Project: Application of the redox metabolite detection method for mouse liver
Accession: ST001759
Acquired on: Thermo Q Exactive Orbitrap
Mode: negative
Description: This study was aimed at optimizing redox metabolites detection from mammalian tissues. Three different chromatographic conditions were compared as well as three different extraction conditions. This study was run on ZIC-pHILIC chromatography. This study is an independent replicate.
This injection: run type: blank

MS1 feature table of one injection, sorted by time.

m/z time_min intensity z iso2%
170.082 5.61 2.4e4 - -
138.056 5.61 1.9e4 - -
167.037 5.64 1.9e4 - -
297.917 5.64 1.8e4 - -
135.082 5.64 1.7e4 - -
204.971 5.64 1.7e4 - -
197.987 5.66 2.7e4 - -
197.082 5.66 2.4e4 - -
310.878 5.66 1.8e4 - -
278.176 5.66 1.8e4 - -
215.092 5.66 1.7e4 - -
94.977 5.69 2.9e4 - -
119.050 5.69 2.8e4 - -
236.096 5.69 2.4e4 - -
211.145 5.69 2.4e4 - -
125.900 5.71 3.4e4 - -
123.045 5.71 2.3e4 - -
100.040 5.71 2.1e4 - -
165.092 5.71 1.9e4 - -
178.096 5.71 1.9e4 - -
90.028 5.71 1.7e4 - -
235.121 5.74 6.8e4 - -
514.284 5.74 6.0e4 1 -
424.982 5.74 2.5e4 - -
223.798 5.74 2.3e4 - -
123.009 5.74 2.2e4 - -
103.004 5.74 1.8e4 - -
327.190 5.74 1.8e4 - -
624.971 5.76 9.3e4 - -
93.019 5.76 3.1e4 - -
221.118 5.76 2.9e4 - -
153.031 5.76 2.6e4 - -
138.056 5.76 2.1e4 - -
441.253 5.76 1.7e4 - -
123.056 5.76 1.7e4 - -
162.093 5.76 1.7e4 - -
238.870 5.76 1.7e4 - -
169.135 5.79 1.9e4 - -
83.050 5.79 1.9e4 - -
168.030 5.79 1.9e4 - -
241.181 5.79 1.6e4 - -
125.900 5.81 3.4e4 - -
172.106 5.81 2.5e4 - -
109.029 5.81 2.3e4 - -
197.118 5.81 2.1e4 - -
439.113 5.81 1.9e4 - -
207.103 5.81 1.9e4 - -
203.056 5.81 1.7e4 - -
130.051 5.81 1.6e4 - -
139.040 5.81 1.6e4 - -
524.975 5.84 4.6e4 - -
180.034 5.84 2.4e4 - -
197.987 5.84 2.3e4 - -
136.017 5.84 1.9e4 - -
234.932 5.84 1.8e4 - -
127.897 5.84 1.7e4 - -
213.016 5.84 1.7e4 - -
186.115 5.86 2.1e4 - -
398.873 5.86 2.1e4 - -
179.071 5.86 1.7e4 - -
231.006 5.89 3.3e4 - -
220.936 5.89 3.2e4 - -
275.935 5.89 1.9e4 - -
181.026 5.89 1.8e4 - -
341.115 5.89 1.7e4 - -
462.994 5.89 1.6e4 - -
99.009 5.91 8.2e4 - -
524.976 5.91 6.8e4 - -
460.253 5.91 5.1e4 - -
478.263 5.91 2.5e4 - -
137.987 5.91 2.3e4 - -
323.169 5.91 1.9e4 - -
205.026 5.91 1.7e4 - -
420.855 5.91 1.6e4 - -
213.077 5.94 1.7e4 - -
235.134 5.94 1.6e4 - -
197.097 5.96 1.9e4 - -
421.227 5.99 1.9e4 - -
186.158 5.99 1.7e4 - -
297.280 5.99 1.6e4 - -
524.976 6.02 9.2e4 - -
460.253 6.02 6.0e4 - -
313.165 6.02 2.9e4 - -
114.020 6.02 2.5e4 - -
341.196 6.02 2.3e4 - -
206.163 6.02 2.1e4 - -
77.970 6.02 2.0e4 - -
103.004 6.02 1.9e4 - -
515.288 6.02 1.7e4 - -
280.903 6.03 2.4e4 - -
464.991 6.04 2.8e4 - -
138.941 6.04 2.4e4 - -
168.050 6.04 1.9e4 - -
102.064 6.04 1.7e4 - -
140.035 6.04 1.6e4 - -
167.071 6.07 2.0e4 - -
172.106 6.07 1.9e4 - -
149.010 6.07 1.9e4 - -
239.129 6.07 1.9e4 - -
80.012 6.07 1.8e4 - -
